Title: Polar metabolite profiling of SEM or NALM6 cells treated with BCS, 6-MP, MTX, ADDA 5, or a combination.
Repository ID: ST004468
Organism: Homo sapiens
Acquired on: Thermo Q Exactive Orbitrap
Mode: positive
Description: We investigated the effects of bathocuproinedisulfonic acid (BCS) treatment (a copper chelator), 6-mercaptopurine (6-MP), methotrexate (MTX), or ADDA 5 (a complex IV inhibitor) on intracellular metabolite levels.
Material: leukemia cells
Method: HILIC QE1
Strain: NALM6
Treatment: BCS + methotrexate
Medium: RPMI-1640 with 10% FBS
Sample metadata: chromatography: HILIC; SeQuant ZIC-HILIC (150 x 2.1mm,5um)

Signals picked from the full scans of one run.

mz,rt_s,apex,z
147.112,898,3.0e4,-
322.909,898,2.9e4,-
444.379,900,1.4e5,-
302.245,900,9.4e4,-
172.024,900,6.5e4,-
424.965,900,4.9e4,-
155.106,900,4.1e4,-
100.039,900,4.0e4,-
135.055,900,3.9e4,-
208.045,900,3.8e4,-
158.986,900,3.6e4,-
268.103,900,3.6e4,-
242.065,900,3.5e4,-
197.001,900,3.3e4,-
298.127,900,3.2e4,-
170.044,900,3.2e4,-
172.060,900,3.0e4,-
277.199,900,2.9e4,-
225.071,903,3.0e4,-
450.930,906,5.9e4,-
472.911,906,4.2e4,-
456.937,908,3.3e5,1
430.000,908,2.5e5,1
434.956,908,9.0e4,-
124.082,909,6.5e4,-
868.902,909,3.2e4,-
97.039,911,3.3e4,-
201.123,911,3.1e4,-
125.084,913,2.0e5,-
176.139,913,2.0e5,-
124.091,913,8.3e4,-
120.089,913,3.9e4,-
162.066,913,3.0e4,-
182.044,914,3.4e4,-
180.029,918,3.5e4,-
236.123,921,5.9e4,-
144.102,921,5.1e4,-
140.070,921,4.1e4,-
122.060,921,3.5e4,-
208.045,921,3.4e4,-
137.034,921,3.3e4,-
507.260,922,3.9e4,-
260.185,922,3.8e4,-
508.002,924,4.6e4,-
168.946,924,3.5e4,-
118.122,924,3.0e4,-
155.010,924,2.9e4,-
368.164,926,4.6e4,-
160.133,926,3.5e4,-
252.105,926,3.4e4,-
204.170,926,3.1e4,-
116.045,927,8.0e4,-
202.118,927,7.9e4,-
286.248,927,7.5e4,-
189.196,927,4.3e4,-
98.096,927,4.1e4,-
245.194,927,3.6e4,-
113.034,927,3.5e4,-
244.154,927,3.4e4,-
174.997,927,3.2e4,-
178.035,927,3.2e4,-
130.159,927,3.0e4,-
428.384,929,8.5e4,-
164.143,929,6.5e4,-
367.093,929,5.2e4,-
343.147,929,4.9e4,-
456.231,929,4.4e4,-
445.382,929,4.1e4,-
118.050,929,4.1e4,-
244.088,929,3.8e4,-
175.180,929,3.6e4,-
196.133,929,3.4e4,-
172.060,929,3.3e4,-
308.167,929,2.9e4,-
749.992,931,1.0e5,-
305.141,931,4.6e4,-
118.090,931,4.3e4,-
170.044,931,4.0e4,-
399.250,931,3.3e4,-
149.059,931,2.9e4,-
377.984,932,3.1e4,-
452.246,934,4.1e4,-
194.044,934,3.8e4,-
364.023,934,3.7e4,-
525.280,936,4.4e4,-
750.995,936,4.0e4,-
334.960,936,3.7e4,-
325.143,936,3.6e4,-
180.029,936,3.4e4,-
169.133,936,3.4e4,-
207.097,937,1.4e5,-
189.087,937,7.9e4,-
503.230,937,7.3e4,-
192.076,937,4.7e4,-
439.223,937,4.3e4,-
270.242,937,4.1e4,-
164.034,937,3.6e4,-
216.195,937,3.5e4,-
374.362,937,3.0e4,-
336.325,939,5.0e4,-
